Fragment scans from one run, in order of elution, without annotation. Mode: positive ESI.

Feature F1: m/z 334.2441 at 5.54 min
#,m/e,Int.
1,123.044,100
2,332.148,31

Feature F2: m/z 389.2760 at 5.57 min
#,m/e,Int.
1,119.089,14
2,121.100,8
3,131.086,15
4,133.101,12
5,145.103,32
6,147.118,86
7,148.119,20
8,149.102,11
9,157.103,14
10,159.116,13
11,161.135,21
12,171.122,8
13,173.131,13
14,177.094,9
15,183.116,9
16,185.131,20
17,187.149,10
18,197.132,23
19,199.148,31
20,201.169,16
21,203.144,11
22,211.148,17
23,213.166,29
24,214.170,11
25,229.150,9
26,231.178,8
27,243.138,11
28,243.168,8
29,307.243,24
30,308.241,10
31,325.253,100
32,326.259,16
33,335.235,15
34,353.252,21
35,371.258,8
36,372.263,8

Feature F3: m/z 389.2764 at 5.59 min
#,m/e,Int.
1,119.088,18
2,133.101,12
3,135.120,11
4,143.088,13
5,145.104,60
6,147.120,100
7,149.135,12
8,157.102,22
9,159.120,25
10,161.134,23
11,165.128,12
12,173.137,11
13,185.134,31
14,187.151,9
15,197.133,23
16,199.151,39
17,200.156,13
18,201.167,17
19,211.148,23
20,213.166,49
21,214.172,26
22,215.182,27
23,225.167,15
24,229.161,13
25,237.169,10
26,243.135,13
27,259.171,9
28,295.208,11
29,307.243,45
30,325.256,81
31,326.259,26
32,335.239,28
33,343.263,11
34,353.250,38
35,354.254,15
36,371.258,12

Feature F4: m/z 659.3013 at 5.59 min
#,m/e,Int.
1,97.026,7
2,127.041,6
3,136.120,5
4,142.943,5
5,154.054,6
6,167.032,6
7,181.086,8
8,199.147,6
9,223.066,6
10,247.115,6
11,269.095,14
12,287.109,12
13,311.109,18
14,353.153,7
15,359.235,7
16,413.124,6
17,413.180,100
18,414.189,20
19,471.306,8
20,557.218,30
21,558.253,6
22,599.263,9
23,622.034,9

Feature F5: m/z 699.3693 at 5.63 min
#,m/e,Int.
1,228.057,5
2,277.137,9
3,311.066,9
4,321.054,4
5,347.098,8
6,358.165,24
7,358.671,7
8,365.105,19
9,421.131,10
10,437.194,5
11,537.303,100
12,538.303,26
13,539.308,6
14,697.371,4

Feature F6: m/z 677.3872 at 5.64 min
#,m/e,Int.
1,95.086,6
2,107.086,4
3,109.103,8
4,121.103,9
5,123.118,6
6,131.087,4
7,133.102,5
8,135.118,13
9,145.103,6
10,147.117,6
11,149.134,12
12,159.119,7
13,161.134,7
14,163.149,8
15,173.134,11
16,177.165,4
17,187.150,8
18,233.228,5
19,243.212,26
20,244.216,5
21,261.223,100
22,262.226,20
23,279.233,9
24,335.258,25
25,336.263,6
26,353.269,19

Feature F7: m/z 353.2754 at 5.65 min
#,m/e,Int.
1,79.056,20
2,81.072,15
3,91.055,25
4,93.071,41
5,95.086,57
6,97.067,9
7,105.070,26
8,107.087,80
9,109.103,70
10,110.105,6
11,117.072,12
12,119.087,33
13,121.102,54
14,123.117,30
15,131.087,50
16,133.101,21
17,135.082,7
18,135.117,60
19,137.133,11
20,145.102,44
21,146.105,7
22,147.120,24
23,149.134,46
24,159.116,26
25,161.135,22
26,163.151,21
27,171.119,9
28,173.134,40
29,175.149,7
30,177.168,11
31,187.149,19
32,233.228,6
33,243.211,26
34,261.222,100
35,262.231,15
36,335.259,6

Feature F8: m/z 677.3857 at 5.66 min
#,m/e,Int.
1,95.087,7
2,107.087,6
3,109.103,9
4,121.102,10
5,123.118,7
6,131.086,5
7,133.102,5
8,135.118,14
9,145.103,6
10,147.119,7
11,149.134,14
12,159.118,8
13,161.134,7
14,163.062,4
15,163.150,9
16,173.134,12
17,177.166,5
18,187.149,7
19,233.228,5
20,243.212,25
21,244.215,4
22,261.222,100
23,262.226,18
24,279.233,8
25,335.259,25
26,336.262,5
27,353.270,19

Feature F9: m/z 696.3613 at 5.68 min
#,m/e,Int.
1,135.118,5
2,149.133,6
3,156.039,6
4,158.999,4
5,159.119,4
6,173.131,6
7,228.057,7
8,233.228,5
9,243.214,11
10,259.082,6
11,261.223,34
12,262.223,8
13,277.140,29
14,279.229,4
15,293.054,6
16,311.065,9
17,321.050,9
18,335.256,10
19,347.099,6
20,353.273,10
21,358.167,71
22,358.667,35
23,359.167,9
24,359.671,6
25,365.107,12
26,421.130,6
27,437.192,6
28,438.197,4
29,537.301,100
30,538.307,8

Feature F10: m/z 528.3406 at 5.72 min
#,m/e,Int.
1,135.118,20
2,145.103,21
3,147.119,16
4,149.131,25
5,154.051,15
6,159.117,16
7,161.133,37
8,163.150,24
9,175.148,18
10,187.148,31
11,189.131,14
12,189.165,14
13,197.133,17
14,199.150,16
15,201.164,42
16,203.144,18
17,211.147,33
18,213.168,17
19,215.181,64
20,217.161,19
21,218.084,23
22,225.163,14
23,227.182,17
24,229.160,33
25,231.176,16
26,236.092,74
27,243.210,21
28,290.141,15
29,295.242,16
30,297.260,27
31,316.152,15
32,321.260,21
33,339.268,59
34,340.272,15
35,492.312,100
36,493.310,26

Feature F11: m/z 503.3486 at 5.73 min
#,m/e,Int.
1,107.089,9
2,109.106,6
3,137.061,6
4,145.102,10
5,149.133,10
6,159.096,6
7,159.119,13
8,161.096,6
9,161.134,13
10,163.150,15
11,173.133,20
12,175.148,22
13,177.168,8
14,178.170,6
15,179.145,5
16,187.151,14
17,189.130,20
18,189.163,17
19,191.147,25
20,193.157,6
21,199.148,12
22,201.167,19
23,203.144,9
24,203.182,100
25,204.183,8
26,215.180,6
27,219.141,8
28,243.178,7
29,249.190,7
30,315.185,6
31,395.336,7
32,411.321,13
33,421.302,9
34,439.320,23
35,457.340,17
36,501.356,8

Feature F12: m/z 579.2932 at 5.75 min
#,m/e,Int.
1,107.086,4
2,109.102,7
3,121.103,7
4,123.118,6
5,131.087,4
6,133.102,5
7,135.119,11
8,145.103,5
9,147.119,6
10,149.135,9
11,159.118,9
12,161.135,6
13,163.150,8
14,173.134,12
15,177.164,4
16,187.149,9
17,243.212,29
18,244.216,6
19,261.222,100
20,262.225,20
21,335.259,13
22,353.267,21
23,354.273,5

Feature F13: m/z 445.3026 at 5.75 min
#,m/e,Int.
1,109.066,21
2,121.066,13
3,125.097,11
4,145.103,10
5,151.115,10
6,157.103,10
7,159.081,11
8,161.098,16
9,165.129,25
10,171.117,14
11,173.097,28
12,181.123,21
13,183.120,14
14,183.140,13
15,185.135,14
16,187.113,13
17,197.134,10
18,199.148,10
19,209.136,12
20,209.152,12
21,227.144,33
22,241.159,13
23,245.155,21
24,265.160,24
25,273.184,11
26,283.169,23
27,295.208,13
28,301.180,34
29,311.200,26
30,313.217,19
31,331.226,31
32,391.263,23
33,409.274,51
34,410.278,18
35,427.284,100
36,428.289,25

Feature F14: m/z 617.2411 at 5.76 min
#,m/e,Int.
1,143.003,7
2,144.979,5
3,162.112,5
4,179.025,7
5,182.997,11
6,201.008,13
7,219.019,12
8,240.975,4
9,242.990,5
10,246.961,6
11,246.980,6
12,254.986,5
13,264.973,29
14,265.970,4
15,282.980,68
16,283.982,6
17,300.993,100
18,301.994,5
19,306.000,4
20,317.180,49
21,318.183,10
22,335.189,35
23,336.195,11
24,357.010,8
25,358.211,5
26,375.029,17
27,391.216,14
28,413.978,5
29,455.987,5
30,476.001,6
31,477.995,6
32,540.009,27
33,557.214,16
34,558.021,9
35,599.222,13
36,600.215,5

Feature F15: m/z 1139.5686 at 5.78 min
#,m/e,Int.
1,109.105,6
2,111.047,6
3,127.040,5
4,190.999,7
5,243.211,5
6,261.218,10
7,335.262,12
8,561.271,100
9,562.271,27
10,563.262,9

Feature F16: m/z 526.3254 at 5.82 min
#,m/e,Int.
1,133.104,6
2,145.103,37
3,147.120,8
4,149.134,16
5,159.118,8
6,161.134,8
7,171.118,4
8,173.135,5
9,185.138,5
10,199.149,15
11,201.166,10
12,213.165,14
13,215.182,12
14,227.144,7
15,227.181,9
16,245.156,10
17,259.170,5
18,309.258,100
19,310.262,27
20,319.240,11
21,327.272,4
22,337.254,24
23,338.258,8
24,355.263,38
25,356.267,6
26,373.274,4

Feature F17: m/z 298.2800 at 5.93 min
#,m/e,Int.
1,81.072,16
2,82.066,7
3,91.056,27
4,93.070,20
5,95.085,11
6,96.083,17
7,105.071,26
8,106.066,7
9,107.080,6
10,109.103,12
11,119.086,15
12,121.099,15
13,122.100,7
14,133.104,13
15,135.100,5
16,139.126,5
17,147.119,7
18,154.124,8
19,167.102,6
20,172.993,5
21,209.988,6
22,234.230,11
23,250.254,80
24,251.255,21
25,252.264,6
26,260.230,6
27,262.254,52
28,263.255,8
29,280.265,100
30,281.267,20

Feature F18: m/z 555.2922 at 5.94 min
#,m/e,Int.
1,95.085,13
2,121.101,12
3,123.115,5
4,129.124,4
5,135.117,22
6,137.135,7
7,149.132,14
8,150.135,4
9,151.151,7
10,153.126,7
11,163.152,7
12,219.212,58
13,220.214,11
14,237.222,100
15,238.227,22
16,255.230,7
17,311.259,58
18,312.262,15
19,517.291,4

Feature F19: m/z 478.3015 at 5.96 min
#,m/e,Int.
1,131.089,4
2,146.102,5
3,165.094,11
4,184.079,13
5,187.146,4
6,306.279,100
7,307.280,26
8,335.258,5

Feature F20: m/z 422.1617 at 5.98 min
#,m/e,Int.
1,201.083,6
2,242.110,6
3,256.126,10
4,270.141,100
5,271.147,17
6,282.140,6
7,284.157,25
8,285.159,5
9,342.162,13
10,344.179,9
11,345.186,4

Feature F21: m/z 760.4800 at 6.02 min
#,m/e,Int.
1,86.098,18
2,107.083,18
3,129.066,18
4,159.112,22
5,184.075,17
6,250.132,23
7,292.148,20
8,292.190,100
9,293.193,39
10,366.193,18
11,534.784,20
12,713.986,18
13,719.902,18

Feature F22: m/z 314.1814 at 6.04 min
#,m/e,Int.
1,103.054,39
2,104.052,5
3,112.075,6
4,124.121,6
5,131.051,100
6,132.057,13
7,138.094,43
8,153.117,11
9,156.085,8
10,161.058,17
11,263.914,6
12,272.042,5

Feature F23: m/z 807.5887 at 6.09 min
#,m/e,Int.
1,357.281,4
2,415.282,100
3,416.286,28
4,433.293,11

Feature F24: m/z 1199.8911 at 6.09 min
#,m/e,Int.
1,415.282,100
2,416.285,25
3,433.292,10
4,807.575,10
5,808.575,4

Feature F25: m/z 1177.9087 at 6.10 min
#,m/e,Int.
1,339.270,6
2,357.279,100
3,358.283,25
4,375.289,12

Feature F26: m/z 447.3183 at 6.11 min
#,m/e,Int.
1,105.073,14
2,109.104,14
3,121.101,15
4,125.098,12
5,133.102,33
6,143.087,11
7,145.102,29
8,147.120,14
9,157.103,12
10,159.117,28
11,161.135,17
12,163.116,11
13,171.118,16
14,173.135,47
15,175.114,13
16,183.119,11
17,185.133,23
18,187.149,45
19,188.152,12
20,197.134,19
21,199.148,12
22,203.146,15
23,211.152,17
24,215.143,22
25,223.148,12
26,241.196,12
27,279.211,26
28,297.220,38
29,303.195,18
30,315.233,100
31,316.238,14
32,333.239,20
33,411.292,82
34,412.292,23
35,429.300,54
36,430.305,23

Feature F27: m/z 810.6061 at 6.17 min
#,m/e,Int.
1,107.086,19
2,114.053,11
3,114.091,23
4,121.102,14
5,124.114,11
6,126.132,12
7,145.102,19
8,147.117,17
9,149.138,18
10,159.114,14
11,161.135,26
12,197.099,12
13,255.211,100
14,256.219,22
15,257.228,15
16,275.228,12
17,377.248,17
18,380.210,11
19,395.235,11
20,395.289,20
21,436.296,11
22,581.221,13
23,622.023,17
24,792.584,33
25,793.591,21

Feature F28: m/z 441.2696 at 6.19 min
#,m/e,Int.
1,98.985,36
2,107.090,5
3,116.998,7
4,136.078,7
5,149.097,5
6,155.012,100
7,161.141,6
8,165.088,5
9,189.131,5
10,203.122,5
11,205.144,4
12,229.048,6
13,299.259,17
14,300.266,5
15,339.227,7

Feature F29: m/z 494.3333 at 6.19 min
#,m/e,Int.
1,104.108,11
2,125.001,7
3,140.060,5
4,151.076,5
5,184.075,100
6,185.082,5
7,494.328,11

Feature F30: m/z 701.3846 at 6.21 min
#,m/e,Int.
1,180.196,7
2,184.069,6
3,203.055,8
4,215.120,6
5,264.245,10
6,322.146,6
7,347.094,9
8,359.172,24
9,359.671,8
10,360.171,7
11,361.162,7
12,365.024,6
13,365.106,12
14,377.263,7
15,378.276,6
16,391.243,9
17,393.260,50
18,421.128,11
19,539.318,100
20,540.318,26
21,541.320,9
22,699.358,10

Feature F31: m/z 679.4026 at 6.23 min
#,m/e,Int.
1,95.087,7
2,109.102,8
3,121.103,7
4,123.118,7
5,133.102,7
6,135.118,5
7,137.134,6
8,147.117,8
9,149.133,10
10,151.149,5
11,161.132,7
12,163.061,5
13,163.150,11
14,165.165,6
15,175.149,9
16,179.178,7
17,245.227,63
18,246.232,10
19,263.239,100
20,264.242,21
21,337.275,51
22,338.276,14
23,622.034,5

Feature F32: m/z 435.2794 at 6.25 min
#,m/e,Int.
1,122.019,3
2,133.103,3
3,142.076,4
4,146.083,3
5,147.118,7
6,159.120,4
7,227.103,3
8,241.196,4
9,245.151,3
10,295.152,8
11,321.166,9
12,333.240,19
13,334.242,3
14,335.172,5
15,337.201,3
16,357.242,8
17,358.242,4
18,375.252,11
19,433.256,4
20,435.273,100

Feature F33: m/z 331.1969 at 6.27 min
#,m/e,Int.
1,149.064,8
2,165.092,11
3,169.104,7
4,173.061,17
5,183.083,13
6,185.099,5
7,187.075,8
8,187.114,5
9,191.109,32
10,192.111,6
11,197.097,21
12,197.137,6
13,200.086,11
14,201.092,6
15,203.109,14
16,205.124,13
17,211.112,10
18,215.108,100
19,216.113,15
20,217.123,17
21,225.129,32
22,226.134,5
23,229.123,24
24,243.137,19
25,245.153,6
26,261.113,5
27,267.177,26
28,268.177,6
29,285.186,46
30,286.188,7
31,313.183,5

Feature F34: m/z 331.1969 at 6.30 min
#,m/e,Int.
1,149.062,8
2,163.076,4
3,165.091,5
4,169.066,4
5,169.101,6
6,173.061,17
7,175.076,5
8,183.082,7
9,185.097,4
10,187.077,9
11,191.108,25
12,197.098,24
13,197.133,5
14,200.085,5
15,201.091,5
16,203.108,11
17,205.125,11
18,211.112,8
19,215.108,100
20,216.112,14
21,217.123,10
22,225.129,29
23,226.133,6
24,229.124,17
25,242.132,7
26,243.139,23
27,245.154,4
28,267.176,29
29,268.180,7
30,271.132,4
31,285.185,38
32,286.190,8

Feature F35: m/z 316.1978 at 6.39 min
#,m/e,Int.
1,105.036,6
2,112.076,13
3,119.046,6
4,119.085,4
5,135.046,100
6,136.050,19
7,145.068,4
8,159.081,4
9,187.076,8
10,194.153,9
11,223.066,4
12,225.047,12

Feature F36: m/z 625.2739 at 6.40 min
#,m/e,Int.
1,477.990,6
2,540.007,15
3,541.008,5
4,558.017,4
5,622.029,100
6,623.033,31

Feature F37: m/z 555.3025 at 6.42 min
#,m/e,Int.
1,95.088,5
2,98.986,13
3,109.103,6
4,155.012,100
5,156.020,6
6,184.075,10
7,239.240,8
8,313.274,29
9,314.274,7
10,317.060,7
11,552.316,6

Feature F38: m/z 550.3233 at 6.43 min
#,m/e,Int.
1,184.077,7
2,514.295,6
3,532.305,100
4,533.307,31
5,548.285,9

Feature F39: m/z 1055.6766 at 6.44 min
#,m/e,Int.
1,339.270,9
2,492.311,100
3,493.315,30
4,494.321,5
5,510.320,31
6,511.326,11
7,528.330,22
8,529.338,8

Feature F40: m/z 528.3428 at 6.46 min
#,m/e,Int.
1,119.087,13
2,121.102,11
3,133.102,13
4,135.117,23
5,136.042,16
6,147.117,20
7,149.134,17
8,154.053,24
9,159.120,14
10,161.133,16
11,175.152,14
12,177.131,11
13,185.134,11
14,187.150,11
15,189.162,13
16,201.165,21
17,203.146,11
18,211.149,17
19,213.166,11
20,215.181,39
21,218.083,20
22,229.160,28
23,229.195,15
24,231.177,13
25,236.093,55
26,239.180,12
27,243.178,14
28,262.108,10
29,297.259,19
30,321.258,45
31,337.251,13
32,339.268,72
33,340.273,17
34,396.214,11
35,492.311,100
36,493.314,33

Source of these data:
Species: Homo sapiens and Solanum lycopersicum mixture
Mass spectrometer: maXis
Sample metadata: extract: 70/30 methanol/water, SPE Oasis HLB; material: mixture of human serum (NIST SRM 1950), human fecal extracts and tomato seedling extract; serum percent: 0
Data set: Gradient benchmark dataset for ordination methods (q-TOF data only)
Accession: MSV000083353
